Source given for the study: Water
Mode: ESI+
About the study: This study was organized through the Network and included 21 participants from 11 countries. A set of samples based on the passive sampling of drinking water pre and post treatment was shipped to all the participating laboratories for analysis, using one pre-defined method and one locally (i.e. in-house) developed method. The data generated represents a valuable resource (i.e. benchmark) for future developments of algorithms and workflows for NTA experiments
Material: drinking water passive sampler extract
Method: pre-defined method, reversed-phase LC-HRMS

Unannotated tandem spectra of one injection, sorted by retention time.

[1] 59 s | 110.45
m/e              Intensity [%]
---------------------------------
58.0644          100
59.0710          19
62.9266          3
65.0364          4
65.0398          3
93.0421          3

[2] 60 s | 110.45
m/e              Intensity [%]
---------------------------------
58.0644          100
59.0721          23
62.9277          3
65.0364          4
65.0387          4
93.0448          3

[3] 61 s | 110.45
m/e              Intensity [%]
---------------------------------
58.0644          100
59.0721          20
62.9266          3
62.9288          3
65.0364          4
65.0387          4
93.0422          3

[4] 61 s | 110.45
m/e              Intensity [%]
---------------------------------
58.0644          100
59.0710          23
62.9277          3
65.0375          5
65.0398          3
86.0950          2
93.0422          4

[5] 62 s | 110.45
m/e              Intensity [%]
---------------------------------
58.0644          100
59.0722          18
62.9266          3
65.0353          3
65.0376          4
66.0331          2
69.0429          2
93.0423          3
93.0450          3

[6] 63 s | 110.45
m/e              Intensity [%]
---------------------------------
58.0644          100
59.0711          24
62.9255          3
62.9289          3
65.0376          4
66.0320          3
77.0374          2
93.0409          2

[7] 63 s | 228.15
m/e              Intensity [%]
---------------------------------
55.0516          54
58.0634          35
77.0349          56
77.0374          67
77.0398          48
79.0514          52
83.0472          50
91.0530          74
91.0570          42
93.0680          100
93.0734          39
107.0483         42
111.0413         45
119.0474         49
120.0512         36
121.0624         50
165.0514         40
224.1220         42

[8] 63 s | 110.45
m/e              Intensity [%]
---------------------------------
58.0644          100
59.0722          18
62.9255          2
62.9278          3
65.0365          4
70.0638          2
93.0409          3
93.0436          2

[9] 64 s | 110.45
m/e              Intensity [%]
---------------------------------
58.0644          100
59.0722          19
62.9289          3
65.0365          4
66.0331          2
93.0409          3

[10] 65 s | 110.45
m/e              Intensity [%]
---------------------------------
58.0644          100
59.0721          23
62.9254          3
62.9277          3
65.0364          5
93.0421          3
93.0449          4

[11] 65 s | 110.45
m/e              Intensity [%]
---------------------------------
58.0644          100
59.0721          17
62.9277          3
65.0375          5
93.0421          2
93.0449          2

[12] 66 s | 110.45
m/e              Intensity [%]
---------------------------------
58.0643          100
59.0721          22
62.9277          4
65.0364          4
66.0319          2
93.0421          3
93.0448          2

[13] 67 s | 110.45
m/e              Intensity [%]
---------------------------------
58.0643          100
59.0710          22
59.0731          19
62.9265          3
65.0364          5
93.0408          3
93.0435          4

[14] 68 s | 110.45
m/e              Intensity [%]
---------------------------------
58.0644          100
59.0721          17
62.9266          2
62.9288          3
65.0387          4
93.0435          3

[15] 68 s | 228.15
m/e              Intensity [%]
---------------------------------
55.0526          54
55.0547          36
58.0644          41
77.0373          69
79.0513          46
79.0538          31
91.0529          67
93.0679          100
93.0720          47
103.0527         32
107.0482         52
111.0427         31
119.0443         30
121.0638         31
121.0669         49
165.0512         35
191.0020         33
224.1302         45

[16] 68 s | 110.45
m/e              Intensity [%]
---------------------------------
55.0537          2
58.0644          100
59.0721          24
62.9277          4
65.0376          4
69.0440          3
93.0422          3
93.0449          3

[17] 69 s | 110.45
m/e              Intensity [%]
---------------------------------
58.0644          100
59.0721          22
62.9255          2
62.9288          3
65.0364          4
65.0387          3
93.0422          3
93.0449          3

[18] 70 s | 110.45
m/e              Intensity [%]
---------------------------------
58.0644          100
59.0721          22
62.9266          3
62.9288          2
65.0387          4
93.0435          3

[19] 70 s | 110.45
m/e              Intensity [%]
---------------------------------
58.0643          100
59.0721          20
62.9265          2
62.9288          2
65.0364          5
93.0435          3

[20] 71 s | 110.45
m/e              Intensity [%]
---------------------------------
58.0643          100
59.0710          17
62.9277          3
65.0375          4
93.0435          3

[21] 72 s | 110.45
m/e              Intensity [%]
---------------------------------
58.0643          100
59.0720          20
62.9265          3
62.9287          3
65.0375          4
93.0407          2
93.0448          3

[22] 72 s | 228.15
m/e              Intensity [%]
---------------------------------
55.0526          49
77.0348          70
77.0409          36
79.0512          69
79.0537          59
83.0458          47
91.0528          75
93.0678          100
93.0705          59
107.0466         78
111.0411         62
119.0457         56
120.0526         58
121.0622         60
155.0675         46
165.0547         47
224.1237         49
224.1279         42

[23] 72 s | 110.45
m/e              Intensity [%]
---------------------------------
55.0526          2
58.0643          100
59.0720          22
62.9276          4
65.0352          4
65.0375          4
66.0330          3
93.0421          4

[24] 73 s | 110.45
m/e              Intensity [%]
---------------------------------
58.0643          100
59.0721          20
62.9265          3
62.9288          3
65.0375          5
93.0421          4
93.0448          3

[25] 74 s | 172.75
m/e              Intensity [%]
---------------------------------
55.0526          69
58.0622          38
59.0472          26
67.0522          28
67.0556          28
70.0636          100
74.0565          24
88.0717          29
88.0744          48
91.0515          22
107.0452         70
107.0481         78
114.0898         22
118.0827         24
118.0873         22
132.0996         45
135.0426         87
150.1116         34

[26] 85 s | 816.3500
m/e              Intensity [%]
---------------------------------
214.9168         41
344.8789         38
446.8356         33
474.8375         100
514.8096         24
530.7809         25
576.7927         27
586.7440         53
604.7941         66
644.7767         26
660.7404         27
672.7348         32
688.7109         25
700.7324         36
706.7542         26
716.7050         20
716.7238         23
734.7474         28

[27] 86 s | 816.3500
m/e              Intensity [%]
---------------------------------
214.9168         31
214.9209         24
344.8763         32
344.8841         20
446.8384         22
474.8313         100
530.7905         17
576.7959         20
586.7506         35
604.7870         59
604.7974         49
632.7561         18
644.7765         18
660.7474         21
660.7546         20
700.7322         25
734.7473         24
734.7548         28

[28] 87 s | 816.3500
m/e              Intensity [%]
---------------------------------
214.9168         34
344.8789         41
446.8384         29
474.8343         100
514.8159         16
530.7970         20
576.7925         27
586.7472         40
604.7939         63
632.7526         22
644.7729         19
660.7510         27
672.7383         16
688.7181         16
700.7360         34
706.7503         20
716.7086         19
734.7473         26

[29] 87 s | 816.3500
m/e              Intensity [%]
---------------------------------
214.9165         24
316.8825         12
344.8759         29
446.8409         23
474.8338         100
514.8152         12
530.7899         14
576.7986         18
586.7465         18
586.7533         22
604.7932         66
644.7722         14
660.7503         16
700.7277         17
700.7352         16
706.7532         14
734.7464         31
734.7540         32

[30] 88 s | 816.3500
m/e              Intensity [%]
---------------------------------
214.9165         30
344.8759         35
446.8409         26
474.8338         100
514.8152         15
530.7899         17
576.7952         25
586.7499         27
604.7898         64
632.7518         18
644.7722         18
660.7394         16
660.7503         20
700.7277         23
706.7532         17
716.7077         15
716.7190         13
734.7540         31

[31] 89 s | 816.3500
m/e              Intensity [%]
---------------------------------
214.9165         57
316.8825         17
344.8758         46
446.8349         23
446.8408         25
474.8337         100
480.7898         17
576.7951         19
586.7464         19
586.7532         22
604.7931         55
610.7457         35
610.7526         36
700.7239         18
700.7313         17
700.7387         16
734.7462         28
740.7096         23

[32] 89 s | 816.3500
m/e              Intensity [%]
---------------------------------
214.9165         100
316.8825         9
344.8732         26
446.8378         12
474.8337         46
480.7898         26
582.7475         12
582.7577         11
586.7464         9
604.7758         12
604.7897         18
604.7966         17
610.7526         43
700.7239         8
712.7069         10
712.7144         11
740.7020         24
740.7096         23

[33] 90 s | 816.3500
m/e              Intensity [%]
---------------------------------
214.9168         100
316.8805         5
344.8764         17
474.8345         25
474.8498         5
480.7906         17
582.7553         7
582.7621         6
604.7872         9
604.7976         9
610.7502         28
610.7571         27
616.7006         6
616.7111         6
712.7119         6
712.7194         6
740.7071         15
746.6677         6

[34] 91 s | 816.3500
m/e              Intensity [%]
---------------------------------
214.9168         100
316.8805         5
344.8764         13
446.8386         4
474.8345         19
480.7844         13
480.7937         14
582.7553         7
604.7941         7
604.8045         4
610.7537         26
616.7111         7
712.7044         5
712.7119         6
740.7032         13
740.7109         13
746.6600         5
746.6792         4

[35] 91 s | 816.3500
m/e              Intensity [%]
---------------------------------
214.9165         100
316.8776         4
344.8759         12
474.8308         15
480.7869         12
582.7579         5
604.7864         4
604.7933         5
610.7459         18
610.7529         21
616.7032         5
712.7072         4
712.7147         4
712.7260         4
740.6984         9
740.7137         8
746.6628         4
746.6744         4

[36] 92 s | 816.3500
m/e              Intensity [%]
---------------------------------
214.9165         100
316.8776         5
344.8733         15
446.8351         4
474.8308         18
480.7899         12
582.7512         5
604.7864         6
610.7390         15
616.7067         5
696.8833         7
700.7353         3
712.7034         3
718.8065         3
724.7351         3
740.7023         9
746.6552         4
746.6820         4

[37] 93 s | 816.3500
m/e              Intensity [%]
---------------------------------
90.9753          100
288.9205         36
474.8342         24
480.7903         27
582.7550         21
582.9041         23
610.7429         46
610.7568         47
616.7072         21
650.8827         42
656.8451         36
683.0562         20
696.8839         38
712.8539         41
718.8107         27
721.0067         25
740.7028         20
780.8403         24

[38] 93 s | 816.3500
m/e              Intensity [%]
---------------------------------
90.9766          82
158.9621         21
220.9326         24
226.9490         56
288.9205         100
520.9334         13
554.7950         15
572.9385         26
588.9219         48
600.8921         14
616.7630         15
650.8863         29
656.9026         19
662.8708         23
718.8823         18
724.8491         15
730.8595         20
786.8734         14

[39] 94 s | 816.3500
m/e              Intensity [%]
---------------------------------
90.9766          28
158.9639         27
226.9511         100
288.9229         62
526.9518         19
554.7983         14
588.9185         32
588.9253         34
594.9296         13
594.9398         19
600.8989         13
622.7809         13
656.9026         14
656.9133         14
668.8695         12
668.8768         14
668.8840         14
730.8442         12

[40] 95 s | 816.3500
m/e              Intensity [%]
---------------------------------
90.9753          33
158.9621         28
226.9511         100
288.9205         34
526.9454         17
554.7983         10
588.9185         40
594.9364         24
600.8920         28
606.9084         14
650.8898         10
656.9062         11
662.8671         16
668.8804         32
730.8480         19
736.8756         14
770.9902         20
798.8344         11

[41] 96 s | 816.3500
m/e              Intensity [%]
---------------------------------
90.9751          37
158.9619         23
226.9508         100
538.9255         16
588.9108         17
588.9177         21
588.9245         20
600.8878         27
600.8946         30
606.9075         26
606.9145         24
668.8795         37
668.8940         22
674.8943         19
674.9016         17
730.8508         16
770.9969         48
777.0114         19

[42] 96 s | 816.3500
m/e              Intensity [%]
---------------------------------
90.9751          43
158.9601         26
226.9508         100
538.9255         22
588.9245         14
594.9356         15
600.8912         29
606.9110         48
612.9261         17
668.8831         37
674.8943         31
680.8666         17
736.8708         15
755.0210         24
770.9930         98
771.9990         19
777.0114         52
783.0257         27

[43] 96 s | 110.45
m/e              Intensity [%]
---------------------------------
56.9625          25
56.9646          34
56.9678          6
58.0644          9
68.9483          3
68.9775          4
68.9798          11
70.9761          3
84.9073          7
84.9099          6
84.9150          3
84.9577          100
86.0924          5
86.0963          4
86.9058          3
86.9084          3
86.9529          3
88.9500          6

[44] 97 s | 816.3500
m/e              Intensity [%]
---------------------------------
90.9752          32
158.9620         22
226.9509         90
538.9225         24
600.8915         22
606.9079         33
612.9299         16
668.8835         18
674.9057         23
680.8596         16
735.0242         18
735.0394         16
755.0215         26
761.0354         14
770.9934         100
771.9955         16
777.0118         82
783.0261         45

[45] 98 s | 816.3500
m/e              Intensity [%]
---------------------------------
90.9752          27
226.9488         33
226.9530         30
538.9258         19
606.9114         25
606.9183         20
699.0528         87
699.0640         50
735.0166         37
735.0242         44
741.0422         23
755.0060         18
755.0215         31
761.0316         21
761.0393         24
770.9934         100
777.0118         98
783.0261         60

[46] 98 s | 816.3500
m/e              Intensity [%]
---------------------------------
226.9489         16
699.0530         100
700.0518         15
700.0592         17
719.0549         13
735.0282         27
739.0642         12
741.0386         19
741.0462         18
755.0178         18
755.0255         19
761.0317         17
761.0433         17
770.9897         38
770.9976         40
776.9964         27
777.0120         55
783.0264         41

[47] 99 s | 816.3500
m/e              Intensity [%]
---------------------------------
361.0206         10
699.0530         100
700.0555         16
719.0511         11
719.0587         10
735.0244         19
741.0424         14
755.0178         12
755.0255         12
755.0371         10
761.0317         10
761.0395         10
770.9897         20
777.0081         33
777.0159         32
783.0264         24
783.0342         23
783.0460         11

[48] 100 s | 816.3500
m/e              Intensity [%]
---------------------------------
361.0178         8
699.0528         100
700.0552         14
717.0760         6
719.0585         10
735.0242         11
739.0525         6
739.0601         8
741.0307         7
741.0422         9
741.0498         8
755.0214         10
755.0291         9
761.0392         7
770.9933         10
777.0118         19
783.0261         13
783.0339         14

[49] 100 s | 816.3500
m/e              Intensity [%]
---------------------------------
337.0605         7
361.0205         7
697.0796         13
699.0528         100
700.0552         15
715.0287         16
717.0798         7
719.0509         11
719.0585         13
735.0203         9
735.0280         9
739.0640         8
741.0422         6
755.0253         11
755.0330         10
777.0079         9
777.0157         9
783.0300         8

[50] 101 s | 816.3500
m/e              Intensity [%]
---------------------------------
315.0784         17
337.0631         21
675.0953         14
695.0944         13
695.1018         13
697.0759         32
699.0491         100
700.0590         12
717.0798         17
719.0585         29
733.0388         17
733.0464         18
735.0242         22
739.0640         20
755.0292         25
771.0012         12
777.0118         17
783.0300         12

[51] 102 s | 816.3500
m/e              Intensity [%]
---------------------------------
315.0784         40
337.0631         43
675.0844         20
675.0917         24
675.0989         23
695.0981         27
697.0759         53
699.0528         100
711.0627         31
713.0444         27
717.0836         32
719.0585         39
733.0464         36
735.0242         36
739.0602         30
755.0292         39
770.9934         19
777.0118         20

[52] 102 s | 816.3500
m/e              Intensity [%]
---------------------------------
315.0806         61
337.0603         53
675.0911         40
691.0618         38
695.0938         42
695.1012         44
697.0790         62
699.0522         100
711.0659         49
713.0363         36
713.0438         45
717.0754         36
717.0867         36
719.0579         41
733.0458         42
733.0534         40
735.0236         41
755.0285         42

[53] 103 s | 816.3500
m/e              Intensity [%]
---------------------------------
315.0781         79
337.0603         74
669.0790         47
675.0911         57
689.0852         48
691.0581         59
695.0975         67
697.0753         77
699.0522         100
711.0622         65
713.0400         58
713.0475         60
717.0829         44
719.0579         43
733.0420         56
733.0496         54
735.0273         45
755.0285         45

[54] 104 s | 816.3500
m/e              Intensity [%]
---------------------------------
315.0780         73
337.0602         70
669.0787         56
675.0909         55
689.0813         50
689.0887         47
691.0616         73
695.0974         61
695.1084         46
697.0714         70
697.0788         69
699.0520         100
711.0620         66
713.0436         69
713.0511         54
719.0577         45
733.0494         48
733.0570         47

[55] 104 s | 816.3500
m/e              Intensity [%]
---------------------------------
315.0780         73
337.0602         75
669.0751         65
675.0945         58
689.0813         47
691.0542         80
691.0616         77
695.0974         53
697.0714         63
697.0788         71
699.0557         100
711.0582         61
713.0399         68
717.0753         34
717.0828         32
733.0456         47
733.0532         34
735.0234         42

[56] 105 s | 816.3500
m/e              Intensity [%]
---------------------------------
315.0808         85
337.0605         72
647.0946         44
667.0981         38
669.0793         88
675.0951         62
677.0662         35
689.0782         54
691.0621         83
695.0979         52
697.0757         69
699.0526         100
711.0663         51
713.0441         62
719.0582         33
733.0462         37
735.0201         38
735.0353         31

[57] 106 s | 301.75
m/e              Intensity [%]
---------------------------------
56.0486          6
60.0438          4
74.0589          9
86.0585          13
87.0615          3
88.0375          6
102.0532         4
114.0538         14
115.0545         4
115.0575         3
132.0640         100
133.0661         26
134.0672         3
160.0594         73
161.0626         29
162.0637         3

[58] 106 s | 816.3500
m/e              Intensity [%]
---------------------------------
315.0808         68
337.0605         65
647.0875         40
647.0946         44
669.0757         94
675.0914         56
675.1060         36
677.0698         37
689.0818         45
691.0585         84
695.0942         39
697.0720         61
699.0488         98
699.0563         100
711.0626         47
713.0367         59
713.0441         62
735.0278         37

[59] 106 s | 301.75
m/e              Intensity [%]
---------------------------------
56.0487          7
60.0439          4
74.0591          8
86.0586          12
87.0630          2
88.0376          6
102.0534         4
114.0540         12
115.0562         3
132.0643         100
133.0680         25
134.0674         3
134.0706         2
160.0596         64
161.0629         29
162.0639         3

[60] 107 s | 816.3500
m/e              Intensity [%]
---------------------------------
315.0813         54
337.0610         56
647.0921         43
647.0992         41
669.0767         85
675.0925         53
677.0745         31
689.0793         35
689.0867         28
691.0596         71
695.1027         27
697.0805         52
699.0536         100
711.0712         33
713.0416         50
713.0490         56
719.0594         27
735.0213         28

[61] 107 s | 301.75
m/e              Intensity [%]
---------------------------------
56.0487          6
60.0428          4
74.0591          9
86.0586          13
87.0617          2
88.0389          6
102.0534         4
114.0540         14
115.0562         4
132.0643         100
133.0680         27
134.0674         2
160.0596         70
161.0629         26
162.0639         3

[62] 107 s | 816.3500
m/e              Intensity [%]
---------------------------------
315.0788         39
337.0610         36
647.0956         43
655.0943         18
667.0956         18
669.0804         74
675.0925         37
677.0709         26
689.0793         23
689.0867         23
691.0632         58
697.0768         39
699.0536         100
711.0562         19
711.0637         23
711.0712         23
713.0453         45
735.0251         24

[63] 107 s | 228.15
m/e              Intensity [%]
---------------------------------
56.0476          41
56.0497          39
56.0529          7
60.0439          9
60.0471          5
70.0625          5
74.0578          18
86.0586          32
86.0612          16
88.0376          11
102.0519         31
102.0590         12
114.0524         22
116.0672         31
132.0641         100
160.0578         57
161.0592         5
189.0822         5

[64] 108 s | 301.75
m/e              Intensity [%]
---------------------------------
56.0487          7
60.0428          4
74.0590          10
86.0586          15
87.0616          3
88.0376          6
102.0533         4
114.0539         13
115.0561         4
132.0641         100
133.0679         27
134.0673         3
160.0595         75
161.0610         29
162.0638         4
294.0975         2

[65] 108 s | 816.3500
m/e              Intensity [%]
---------------------------------
315.0760         22
337.0607         29
647.0952         40
655.0866         17
669.0762         65
675.0920         29
677.0704         24
689.0825         18
689.0898         16
691.0554         49
697.0651         24
697.0726         27
697.0800         27
699.0532         100
699.0606         75
700.0631         16
713.0410         33
735.0245         17

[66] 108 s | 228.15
m/e              Intensity [%]
---------------------------------
56.0476          46
58.0622          4
58.0644          5
60.0428          12
70.0649          5
72.0791          6
74.0578          13
86.0573          24
88.0362          11
88.0389          8
102.0533         37
114.0524         25
116.0687         26
132.0641         100
133.0630         5
133.0663         6
160.0578         60
160.0613         45

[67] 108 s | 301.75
m/e              Intensity [%]
---------------------------------
56.0487          7
60.0428          3
74.0590          9
86.0586          12
87.0603          2
87.0629          2
88.0376          7
102.0533         3
114.0539         12
115.0561         4
132.0641         100
133.0679         25
134.0673         3
160.0595         65
161.0628         29
162.0638         3

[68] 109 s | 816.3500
m/e              Intensity [%]
---------------------------------
315.0810         21
337.0607         30
647.0916         35
647.0988         35
655.0902         19
669.0799         60
669.0872         43
675.0884         28
675.0956         25
677.0740         24
677.0814         18
691.0554         46
691.0627         52
691.0775         22
697.0726         25
699.0532         100
713.0372         33
713.0560         20

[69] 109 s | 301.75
m/e              Intensity [%]
---------------------------------
56.0487          7
60.0428          4
74.0591          8
86.0586          13
87.0617          2
88.0376          6
102.0520         3
114.0525         12
115.0561         4
132.0642         100
133.0680         27
134.0690         2
160.0596         73
161.0629         28
162.0621         3
162.0657         3

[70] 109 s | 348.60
m/e              Intensity [%]
---------------------------------
132.0013         11
146.0174         5
175.0435         4
203.0761         8
204.0235         20
207.0423         6
225.0539         6
233.0506         4
253.0363         8
269.0449         13
279.0537         14
281.0317         14
287.0553         5
287.0600         4
331.0494         6
337.0609         100
338.0643         8
339.0406         27

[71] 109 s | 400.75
m/e              Intensity [%]
---------------------------------
199.9872         13
199.9911         11
268.9989         7
331.0392         10
331.0443         11
331.0520         9
355.0021         28
361.0209         38
375.0106         100
376.0062         9
376.0117         8
376.0198         10
377.0059         8
381.0069         8
381.0179         26
381.0234         40
396.9900         14
396.9984         12

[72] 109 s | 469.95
m/e              Intensity [%]
---------------------------------
164.9179         10
337.0584         27
353.0079         13
353.0290         80
354.0294         13
355.0074         14
359.0392         44
359.0551         30
361.0209         100
362.0245         15
375.0052         62
376.9923         10
381.0234         20
390.9687         18
396.9844         37
403.0039         17
422.9896         12
445.9931         13

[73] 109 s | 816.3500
m/e              Intensity [%]
---------------------------------
315.0763         15
337.0609         19
361.0209         14
647.0920         26
655.0906         16
669.0731         44
669.0803         43
675.0888         19
675.0961         18
677.0599         15
677.0708         19
691.0521         29
691.0595         32
697.0693         15
697.0804         16
699.0536         100
713.0377         23
713.0452         21

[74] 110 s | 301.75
m/e              Intensity [%]
---------------------------------
56.0477          7
60.0439          4
74.0591          8
86.0586          13
87.0617          2
88.0376          7
102.0534         4
114.0540         14
115.0561         4
132.0642         100
133.0680         29
134.0674         3
134.0706         3
160.0596         77
161.0611         30
162.0639         5
